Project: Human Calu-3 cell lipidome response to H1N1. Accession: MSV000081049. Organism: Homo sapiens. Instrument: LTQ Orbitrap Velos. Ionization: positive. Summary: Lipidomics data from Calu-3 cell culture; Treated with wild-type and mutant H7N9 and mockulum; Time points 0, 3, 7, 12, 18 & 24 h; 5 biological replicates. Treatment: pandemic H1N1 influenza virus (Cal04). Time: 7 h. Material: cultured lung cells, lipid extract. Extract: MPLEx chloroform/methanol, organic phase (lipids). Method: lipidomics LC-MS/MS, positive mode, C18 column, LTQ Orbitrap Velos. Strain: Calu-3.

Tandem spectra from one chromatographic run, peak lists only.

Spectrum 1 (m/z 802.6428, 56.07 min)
184.0494 999
185.0975 163
185.9893 91
416.4137 40
520.4481 36
619.1024 39
678.5095 45
704.6656 57
743.6129 296
759.7020 67
784.7268 118

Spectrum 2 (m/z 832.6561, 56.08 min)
183.9619 80
453.1983 71
530.3706 45
537.3249 42
550.1987 41
578.5416 69
618.8600 38
649.6234 936
691.4171 39
699.4816 123
707.4546 42
745.5413 57
752.5435 52
773.6333 999
774.6372 86
788.1924 63
810.2352 44
814.2629 44

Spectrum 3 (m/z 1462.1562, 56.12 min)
718.6676 844
719.6505 288
732.6514 142
733.6759 40
744.6589 999
745.6467 350
758.6668 127
759.6486 57
901.7416 75
927.7262 69
1403.1724 40

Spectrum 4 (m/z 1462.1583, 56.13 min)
718.6147 998
732.6348 153
744.6335 999
758.6655 149
901.7916 55
927.7092 99
1403.2362 75

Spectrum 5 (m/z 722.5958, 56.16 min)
184.0732 999
185.0768 250
186.0776 102

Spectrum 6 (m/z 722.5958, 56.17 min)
184.0111 999
184.9628 318
185.9767 148

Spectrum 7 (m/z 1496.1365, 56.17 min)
124.9997 105
184.0731 999
185.0766 117
1298.3309 30

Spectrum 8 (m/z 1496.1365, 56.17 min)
603.6278 305
719.6351 157
720.6489 875
721.6356 999
722.6819 247
734.6593 146
735.6964 135
744.5541 537
752.6533 203
774.6650 550
775.6912 685
776.6401 289
788.7458 176
789.8380 174
958.6891 158
1123.7473 158
1136.7664 178
1436.0826 95

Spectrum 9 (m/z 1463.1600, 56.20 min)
718.7150 85
719.6849 99
720.6680 999
721.6450 428
734.6781 116
735.6915 57
744.6700 724
745.6649 402
746.6930 126
758.6776 136
759.6876 71
903.7592 52
927.7328 79
928.6975 47
1405.2513 32
1406.2517 48

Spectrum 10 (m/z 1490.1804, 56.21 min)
718.6687 63
719.6712 61
720.6509 231
744.6724 905
745.6620 999
746.6536 348
758.6719 141
759.6636 152
760.6647 47
770.6754 280
771.6593 99
772.7228 32
784.6695 47
927.6843 69
928.6725 95
1430.2012 40
1431.2570 59

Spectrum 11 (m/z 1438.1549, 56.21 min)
718.6365 736
719.6371 215
720.6339 999
732.6587 149
733.6372 33
734.6594 112
901.6893 87
903.6731 56
1379.1897 56

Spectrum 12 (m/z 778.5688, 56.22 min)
185.2168 44
385.3790 125
386.2617 334
387.3918 212
389.3935 254
390.3329 843
392.4180 567
393.3970 999
394.3778 376
508.4444 45
537.6158 33
637.6494 135
644.0628 44
668.3123 37
719.4829 70
735.2242 32
760.5958 677
761.4169 42

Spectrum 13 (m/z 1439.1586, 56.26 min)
718.6462 64
719.7820 112
720.6500 999
721.6443 168
722.6511 43
734.6609 179
903.6899 83

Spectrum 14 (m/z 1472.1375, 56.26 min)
681.7170 154
720.7683 517
721.7662 140
722.7125 183
723.8451 281
724.8082 257
735.7303 219
739.3076 151
740.6664 307
750.7675 359
754.5791 246
780.7465 134
843.6953 141
1100.4858 127
1111.1362 674
1111.8179 999
1112.6827 637
1113.8806 133

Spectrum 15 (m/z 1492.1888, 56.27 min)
718.6374 143
720.6613 598
721.6448 562
722.6118 91
744.6578 436
745.6743 644
746.6415 999
747.6376 739
748.6696 149
758.6783 108
759.7150 120
760.7556 153
761.7172 111
770.6544 460
771.6527 634
772.6091 154
774.6646 153
785.6537 117

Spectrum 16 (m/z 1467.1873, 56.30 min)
719.9990 65
720.7073 968
721.6862 654
722.6685 264
723.7281 53
734.6843 138
735.6913 97
744.6635 121
745.7091 296
746.7010 999
747.6763 390
759.6996 56
760.7022 150
761.7013 64
903.7618 78
904.7633 51
929.7281 106
1407.2640 72

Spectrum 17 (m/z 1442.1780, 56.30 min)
720.6884 901
721.6352 999
722.6233 209
734.6714 148
735.6567 155
736.6567 41
903.7777 75
904.7040 88
1382.1945 53

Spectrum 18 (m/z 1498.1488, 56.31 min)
104.1067 41
184.0731 999
185.0762 138
186.0768 70
198.0883 208
312.9135 37
464.3482 58
525.5432 54
572.9160 40
740.0961 42
965.1586 43
979.4353 40
1188.5165 41
1251.1541 39
1263.6407 86
1297.9835 165
1420.9158 52
1435.3077 45

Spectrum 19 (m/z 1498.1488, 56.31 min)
720.6001 400
721.7471 650
722.6975 448
723.6029 235
734.7147 151
736.7771 77
745.9850 81
775.0239 160
775.7451 340
776.5387 404
777.5850 346
1123.8987 112
1124.5734 198
1125.3997 379
1126.1129 312
1137.2606 795
1138.0687 999
1139.1262 183

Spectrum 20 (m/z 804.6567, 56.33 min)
124.9998 35
146.9817 66
184.0729 999
185.0761 192
186.0774 141
621.5241 65
745.5154 86

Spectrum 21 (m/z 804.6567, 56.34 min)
184.0757 154
185.0456 46
186.0790 40
385.6508 82
386.3655 54
387.4039 68
420.3194 101
536.5054 36
599.7811 44
621.5209 56
663.7577 246
681.5504 40
683.4291 39
706.5967 73
745.5883 999
746.6918 130
761.6620 112
786.7443 153

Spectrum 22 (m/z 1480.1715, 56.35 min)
718.6658 41
719.6578 59
720.6492 999
721.6985 201
732.6755 54
733.6660 49
734.7524 143
735.6650 56
746.6298 89
747.6868 55
758.6556 155
759.7014 203
760.6636 679
761.6943 61
774.7087 152
943.7113 92
1119.6365 48
1421.2450 54

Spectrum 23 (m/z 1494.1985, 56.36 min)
720.6404 419
721.6084 107
722.6422 66
734.6612 57
745.6869 84
746.6835 903
747.6833 999
748.6711 270
749.6580 65
760.6824 132
761.6879 152
771.7286 59
772.6561 67
774.6527 290
788.5996 75
929.7183 78
930.7335 105
1434.1667 58

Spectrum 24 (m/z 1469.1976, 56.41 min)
720.6573 495
721.6677 864
722.6281 841
723.7286 358
734.6449 66
735.6442 108
736.7476 157
746.6481 380
747.6689 999
748.6771 910
749.6656 334
761.6564 134
762.7086 132
904.7883 68
905.7131 81
931.7360 102
932.8126 71
1410.2690 96

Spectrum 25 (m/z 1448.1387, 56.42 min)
547.3948 96
653.6866 81
737.0553 747
884.6215 149
1003.9941 106
1076.3706 500
1322.5287 327
1323.1677 129
1325.9176 392
1411.2611 192
1437.1873 999

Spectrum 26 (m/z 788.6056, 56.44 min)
184.1569 999
185.9675 191
490.2737 79
503.3818 166
504.1257 53
561.1036 227
611.1976 124
666.3354 124
690.5214 104
779.3622 260
788.5984 699

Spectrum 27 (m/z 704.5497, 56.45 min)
95.0857 46
109.1011 37
121.1010 44
135.1180 42
184.0730 704
185.0766 37
266.2830 95
267.2865 77
314.2792 56
339.2890 570
340.2921 999
341.2953 673
364.2590 81
365.2639 126
366.2686 76
460.7732 35

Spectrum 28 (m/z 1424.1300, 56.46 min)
703.8512 207
704.7455 333
705.5868 230
706.6846 196
718.4813 266
720.7070 999
721.7732 124
734.8611 129
841.5717 133
876.0315 198
888.4481 144
904.1377 148
1015.9636 67
1024.0508 65
1219.6272 80
1229.8885 126
1419.4506 64
1424.1320 478

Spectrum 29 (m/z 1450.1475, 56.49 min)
308.2830 189
703.6738 290
704.7412 283
706.6741 868
720.7186 522
721.8273 472
730.6737 578
732.7471 688
744.5906 806
746.8207 999
747.7299 972
748.7209 408
760.8447 137
829.9282 197
832.1166 167
928.8752 128
1391.3273 136
1448.1375 184

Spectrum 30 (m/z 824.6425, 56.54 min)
184.0070 999
185.0664 294
186.0039 121
639.6322 35
641.6782 55
765.7159 212
781.5951 96

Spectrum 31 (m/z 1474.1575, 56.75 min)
559.5541 284
630.7034 127
724.7634 138
728.8434 506
730.6223 261
747.7136 133
750.0355 168
762.8492 340
768.6511 195
770.6086 145
771.7216 999
937.7865 200
1218.5363 140
1296.3829 160
1309.0377 116
1354.1846 132
1378.8302 107
1448.6698 226

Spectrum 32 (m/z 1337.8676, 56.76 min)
416.3726 246
551.3693 221
594.6449 324
630.5381 134
743.8305 132
746.9586 868
768.5861 360
970.7172 389
972.9089 192
987.1630 129
1079.0387 138
1247.9232 151
1260.6730 111
1291.8165 170
1294.1022 306
1319.1178 817
1319.8347 823
1337.8816 999

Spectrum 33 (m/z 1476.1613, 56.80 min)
706.4318 180
718.7213 294
720.6202 336
730.6652 608
732.6011 571
744.6868 842
746.6743 999
756.6996 404
758.6216 564
760.7715 229
875.6416 102
903.7576 149
927.8282 149
1103.9636 215
1377.7045 125
1417.0574 191
1458.3484 320
1465.0736 257

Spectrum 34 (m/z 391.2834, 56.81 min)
149.0231 431
293.3030 999
294.3154 76
391.2797 722

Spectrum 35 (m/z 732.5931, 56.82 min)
198.1569 75
309.1290 67
463.3155 93
464.3215 342
491.3788 40
609.3149 267
612.6978 364
633.6320 71
634.6454 999
635.7446 367
650.6819 32
688.6345 35
724.3503 118

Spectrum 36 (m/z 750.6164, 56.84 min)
120.9662 61
164.0083 88
184.0732 999
185.0768 402
186.0775 407
187.0812 81
707.4985 61

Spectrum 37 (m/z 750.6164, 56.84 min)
183.9881 620
185.0192 336
185.9711 261
186.9918 65
361.4235 32
364.3938 66
387.3199 122
412.4500 117
441.3528 46
486.4517 47
587.6057 49
626.4440 146
627.7834 60
652.6293 39
699.2885 35
707.5153 999
708.6138 256

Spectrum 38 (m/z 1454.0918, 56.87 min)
392.2983 74
702.6719 75
706.6169 341
707.6265 184
708.6379 81
720.7285 999
721.7239 320
722.9826 131
732.8023 381
733.7712 552
734.6713 497
735.6699 111
746.6263 523
747.6869 230
748.6980 147
761.9344 203
1394.2657 80
1410.2744 79

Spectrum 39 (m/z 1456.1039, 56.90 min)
392.3023 129
706.7781 383
707.5170 89
720.6592 999
721.7563 649
722.5563 197
733.8369 139
734.8269 839
735.6788 728
736.6320 326
742.3606 82
748.6891 126
904.2411 152
1166.5598 90
1353.4102 80
1396.3567 473
1397.2562 204
1434.2616 254

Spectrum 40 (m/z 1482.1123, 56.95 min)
720.6656 879
721.6833 970
722.5123 316
732.7020 138
734.8596 355
735.7756 909
746.7418 238
747.7491 999
748.9263 335
750.9233 123
760.7545 618
761.7202 620
774.6700 168
775.4702 451
945.7584 114
1122.0406 165
1422.3864 182
1423.4393 128

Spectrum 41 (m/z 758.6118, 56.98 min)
184.0013 999
185.1219 52
294.2888 99
494.9165 34
502.7187 32
613.3691 50
617.6202 43
634.7044 211
699.6429 142

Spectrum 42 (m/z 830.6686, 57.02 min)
184.0914 571
268.1006 118
450.4315 235
482.5594 117
492.3115 222
517.5870 192
532.2841 251
533.6118 374
578.4312 384
689.7056 158
727.4513 232
768.2135 331
771.6630 379
787.8262 311
800.6509 254
801.3347 245
812.7592 999
820.9965 188

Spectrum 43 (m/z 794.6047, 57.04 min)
183.9893 812
526.4016 103
653.6532 43
735.5808 999

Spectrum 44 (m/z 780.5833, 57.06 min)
387.3773 130
388.4214 267
389.6503 111
392.3075 220
393.3610 141
394.4515 114
419.3423 207
490.5647 154
492.5404 142
597.5160 150
600.7370 968
618.6014 328
639.7332 451
651.6759 115
682.5029 134
721.6208 999
737.5684 190
762.5856 430

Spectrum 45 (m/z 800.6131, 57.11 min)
184.0542 999
319.7867 42
381.4533 103
390.8781 76
414.4045 170
458.4506 124
507.3047 98
532.4370 64
600.3885 133
659.8086 587
660.7053 108
670.3633 71
677.7427 258
757.6068 772
782.3074 175

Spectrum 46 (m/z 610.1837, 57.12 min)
149.0447 223
167.0552 46
221.0841 354
225.0426 34
239.0947 145
266.9988 71
281.0508 193
285.0094 400
299.0613 223
344.9762 67
355.0698 999
400.9843 153
415.0364 87
418.9948 89

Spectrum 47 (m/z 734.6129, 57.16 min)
294.3282 999
589.7329 114
611.6390 85
691.6292 49
692.6407 44

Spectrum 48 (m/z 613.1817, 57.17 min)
149.0447 498
221.0840 463
222.0845 335
223.0805 280
239.0947 200
283.0478 199
285.0093 446
286.0096 433
287.0066 478
288.0069 266
299.0614 199
300.0619 237
301.0583 230
355.0698 381
356.0703 867
357.0675 961
358.0677 999
403.9822 233

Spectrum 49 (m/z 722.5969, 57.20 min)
184.0116 999
184.9829 351
186.0134 132

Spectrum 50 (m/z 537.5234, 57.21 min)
127.1456 255
221.0937 51
281.2319 999
297.3400 243

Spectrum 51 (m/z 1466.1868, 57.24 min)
719.6760 43
720.6273 890
721.7048 50
734.6101 132
745.7725 32
746.6407 999
747.6352 67
760.6599 158
805.7748 30
903.7792 57
929.7874 72
1407.2744 38

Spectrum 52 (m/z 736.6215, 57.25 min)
146.9816 97
184.0731 999
185.0766 241
186.0774 109
294.3150 66
295.3188 91
590.5553 57
612.5417 31

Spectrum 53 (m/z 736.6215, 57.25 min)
408.9933 36
492.3228 33
589.7345 210
590.6791 434
611.7825 215
612.6342 999
638.5538 86
679.6471 31
731.7815 80

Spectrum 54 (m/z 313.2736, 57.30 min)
109.0927 123
123.1253 115
125.1267 44
137.1539 75
151.1097 24
159.1842 14
165.1782 73
187.1824 17
221.1945 78
239.2264 395
240.1393 31
257.2941 443
313.2714 999

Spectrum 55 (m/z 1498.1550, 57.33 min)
720.7698 365
721.6119 131
745.2029 145
746.7649 999
747.7097 466
748.7424 391
749.8010 972
750.7720 626
751.6639 324
764.8202 142
770.6260 176
776.6627 215
796.8662 195
934.7272 138
1124.2262 229
1125.0736 168
1125.9630 152
1138.3292 574

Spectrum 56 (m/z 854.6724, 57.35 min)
184.1129 421
490.4447 999
491.5281 147
532.3384 166
556.2494 120
570.2489 117
572.2993 187
589.6571 659
592.6672 172
671.5342 742
713.3512 111
751.6362 108
758.4224 115
767.6073 149
769.8840 152
795.5643 750
808.6659 177
827.6713 125

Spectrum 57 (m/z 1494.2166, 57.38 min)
720.6104 76
721.6321 82
746.6758 896
747.6467 999
748.6411 241
760.5925 147
761.6646 188
762.6639 39
772.6160 76
773.6613 91
929.7076 78
930.6923 102
1434.2354 50
1435.2649 31

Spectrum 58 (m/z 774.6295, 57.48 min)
184.0054 999
185.0102 223
186.0953 96
633.6600 46
731.5566 180

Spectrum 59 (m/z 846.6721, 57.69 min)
184.0052 259
310.0564 58
464.3732 158
490.5508 78
492.4171 31
564.6072 30
603.6089 42
662.6588 58
663.6606 104
705.8384 144
723.5511 69
787.0157 240
787.7223 999
816.3013 71

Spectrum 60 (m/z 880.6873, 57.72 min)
279.1147 161
433.3437 227
465.2384 296
504.5861 274
536.3736 194
541.0777 147
597.5315 559
598.3125 423
600.7495 922
618.5920 240
641.7465 239
647.0325 124
723.2871 168
821.5229 861
836.9711 620
845.6564 999
862.9232 434
863.8317 211

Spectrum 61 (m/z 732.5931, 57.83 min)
184.0915 999
342.8656 50
467.4498 77
482.6764 81
586.6974 146
608.5135 215
609.7078 224
634.7354 122
635.8186 97
674.7743 73
691.0305 72

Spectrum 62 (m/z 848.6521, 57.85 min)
184.0107 999
465.4073 33
466.4063 36
563.6612 55
641.7106 88
664.3643 45
665.6022 279
707.8322 32
761.6068 103
789.0938 91
789.7032 198
830.9905 79
835.2207 54
848.6425 280

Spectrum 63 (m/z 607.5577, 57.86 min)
135.0359 88
137.0173 83
151.1381 69
247.1706 122
248.2561 196
249.2457 130
250.2269 86
265.2079 805
266.2117 999
267.2355 736
268.2237 453
269.2071 182
321.2355 71
322.2715 167
323.3639 163
532.7919 106
533.5899 286
551.3890 249

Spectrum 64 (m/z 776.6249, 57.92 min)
120.9661 37
164.0080 40
184.0731 999
185.0768 310
186.0775 246
187.0812 40

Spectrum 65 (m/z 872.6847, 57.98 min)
464.4577 518
505.2440 217
506.0271 432
519.5554 184
560.3865 258
562.3136 164
563.4819 552
598.3876 410
700.8263 232
785.3643 558
794.8715 257
797.1493 229
811.6553 268
812.5461 214
813.5966 774
836.4867 287
853.9696 190
854.8264 999

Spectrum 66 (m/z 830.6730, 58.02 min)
184.0621 571
310.3232 119
444.1974 56
462.4789 39
489.2733 52
490.4024 99
491.5373 40
546.1726 62
587.0917 58
647.5453 54
677.3546 47
689.7269 58
734.0486 63
771.5579 999
772.5212 87
773.7723 45
801.5409 91
812.7410 79

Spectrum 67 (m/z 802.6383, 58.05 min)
183.9725 259
444.2025 75
466.5193 70
490.3384 80
509.3578 206
535.7489 66
550.4612 108
650.6548 77
661.7155 266
679.8328 83
704.6516 259
743.0616 102
758.6178 51
759.6230 999
760.6331 115
773.1213 118
784.6053 95
789.9418 114

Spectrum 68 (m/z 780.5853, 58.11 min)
218.1021 149
233.8224 91
261.8303 57
345.2391 179
391.6887 99
538.5800 183
553.4431 277
597.7126 256
618.8483 110
657.6689 182
668.6737 109
682.5156 854
721.6425 999
759.0248 88
762.8374 177

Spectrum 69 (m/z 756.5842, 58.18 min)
95.0856 34
146.9816 330
184.0729 999
363.2895 58
364.2916 86
365.2950 83
391.3177 32
392.3229 56
393.3290 49
551.5430 149
573.5352 34
697.5129 214

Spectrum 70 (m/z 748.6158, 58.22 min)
183.9947 999
185.0171 254
186.1062 87
607.6601 109

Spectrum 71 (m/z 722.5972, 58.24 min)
124.9999 46
184.0732 999
185.0769 247
186.0776 111

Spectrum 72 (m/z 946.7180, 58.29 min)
492.4873 556
518.5586 260
666.2548 114
666.8887 123
676.4305 157
746.6449 191
770.4828 124
778.7952 151
784.6831 97
810.6583 107
821.7852 100
822.6813 275
843.9161 89
886.6932 999
895.8580 88
914.7144 84
928.0754 126
928.7878 466

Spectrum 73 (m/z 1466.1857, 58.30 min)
718.6299 50
719.6832 74
720.6251 979
721.6414 47
734.7706 127
746.6649 999
747.6771 85
760.6585 168
903.8090 68
929.7052 95
1407.2982 60

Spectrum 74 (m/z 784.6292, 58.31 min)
601.6696 307
660.6272 247
696.6737 54
725.5664 999
743.0593 96
